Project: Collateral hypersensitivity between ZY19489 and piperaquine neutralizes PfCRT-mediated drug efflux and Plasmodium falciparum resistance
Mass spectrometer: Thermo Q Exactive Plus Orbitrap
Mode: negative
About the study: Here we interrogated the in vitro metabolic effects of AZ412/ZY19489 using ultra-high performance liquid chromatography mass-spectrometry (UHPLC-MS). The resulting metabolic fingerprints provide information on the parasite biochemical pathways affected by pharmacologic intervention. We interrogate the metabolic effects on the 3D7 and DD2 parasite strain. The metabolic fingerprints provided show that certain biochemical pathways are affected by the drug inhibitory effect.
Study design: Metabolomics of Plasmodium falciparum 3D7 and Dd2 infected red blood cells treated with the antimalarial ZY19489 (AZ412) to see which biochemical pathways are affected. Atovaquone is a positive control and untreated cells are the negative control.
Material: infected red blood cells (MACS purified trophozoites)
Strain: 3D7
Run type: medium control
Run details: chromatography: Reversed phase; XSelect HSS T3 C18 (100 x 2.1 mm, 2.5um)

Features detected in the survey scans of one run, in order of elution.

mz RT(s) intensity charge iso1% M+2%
417.298 1264 7.3e4 - - -
440.259 1264 3.3e5 - - -
269.213 1264 3.0e5 1 17 -
295.229 1264 8.5e4 - - -
297.256 1264 8.0e4 - - -
392.259 1264 6.4e4 - - -
461.325 1264 6.2e4 - - -
390.291 1265 6.8e4 - - -
343.298 1266 2.9e5 1 20 -
420.277 1266 1.4e5 - - -
335.191 1266 9.6e4 - - -
421.286 1266 7.9e4 - - -
416.303 1266 6.7e4 - - -
402.287 1266 6.0e4 - - -
433.321 1266 1.2e5 - - -
382.261 1266 1.1e5 - - -
461.379 1266 9.1e4 - - -
291.198 1266 7.9e4 - - -
399.361 1267 3.7e5 1 27 -
431.314 1267 1.4e5 - - -
356.301 1267 7.5e4 - - -
487.358 1267 6.6e4 - - -
401.304 1267 5.2e5 1 21 -
415.356 1267 1.8e5 1 26 -
472.333 1267 8.2e4 - - -
426.344 1267 7.0e4 - - -
270.208 1268 5.5e5 1 17 -
377.259 1268 3.8e5 - - -
320.201 1268 2.3e5 1 18 31
398.293 1268 1.7e5 1 23 -
379.256 1268 1.2e5 1 29 -
386.272 1268 1.1e5 - - -
285.244 1268 7.8e4 - - -
496.377 1268 6.9e4 - - -
465.408 1268 6.2e4 - - -
465.335 1269 3.2e5 1 32 -
330.230 1269 1.2e5 - - -
479.387 1269 9.8e4 - - -
500.409 1269 6.6e4 - - -
414.335 1269 6.1e4 - - -
323.235 1269 2.2e5 1 20 -
442.202 1269 1.6e5 1 26 34
359.212 1269 1.2e5 - - -
406.225 1269 1.1e5 - - -
476.364 1269 9.9e4 - - -
459.282 1269 6.2e4 - - -
406.304 1270 2.4e5 - - -
368.330 1270 1.0e5 - - -
475.394 1271 6.8e5 1 23 -
474.398 1271 1.6e5 - - -
509.364 1271 1.5e5 1 31 -
452.304 1271 1.1e5 - - -
610.591 1271 7.6e4 - - -
419.306 1271 6.4e4 - - -
271.229 1272 2.5e5 1 17 -
345.258 1272 1.7e5 - - -
367.217 1272 1.1e5 - - -
389.265 1272 7.4e4 - - -
471.336 1272 6.9e4 - - -
425.304 1272 5.0e5 1 24 -
365.282 1272 2.6e5 1 24 -
457.366 1272 1.3e5 1 30 -
400.264 1272 8.5e4 - - -
424.309 1273 1.3e5 - - -
384.277 1273 1.8e5 1 19 -
478.319 1273 1.7e5 1 20 -
337.287 1273 1.1e5 - - -
471.418 1273 8.0e4 - - -
454.275 1273 6.1e4 - - -
340.251 1274 1.4e5 - - -
401.259 1274 1.4e5 - - -
502.416 1274 7.8e4 - - -
441.265 1274 6.7e4 - - -
484.377 1275 1.2e5 - - -
513.348 1275 8.8e4 - - -
460.333 1275 7.5e4 - - -
361.251 1275 3.1e5 1 25 -
463.332 1275 1.7e5 1 22 -
420.302 1275 1.3e5 - - -
368.282 1275 1.3e5 - - -
444.346 1275 1.3e5 - - -
427.356 1275 1.2e5 - - -
417.335 1275 7.5e4 - - -
438.335 1275 6.6e4 - - -
443.387 1276 5.8e5 1 28 -
483.345 1276 5.7e5 1 27 -
485.361 1276 2.6e5 1 23 -
334.242 1276 2.1e5 - - -
537.393 1276 9.5e4 - - -
472.413 1276 8.1e4 - - -
299.235 1276 1.6e5 - - -
489.279 1276 1.2e5 - - -
258.208 1276 6.8e4 - - -
474.348 1276 6.2e4 - - -
555.431 1276 6.1e4 - - -
391.275 1277 7.0e5 1 22 34
471.382 1277 4.1e5 - - -
378.249 1277 2.3e5 - - -
377.253 1277 1.1e5 - - -
474.312 1277 9.8e4 - - -
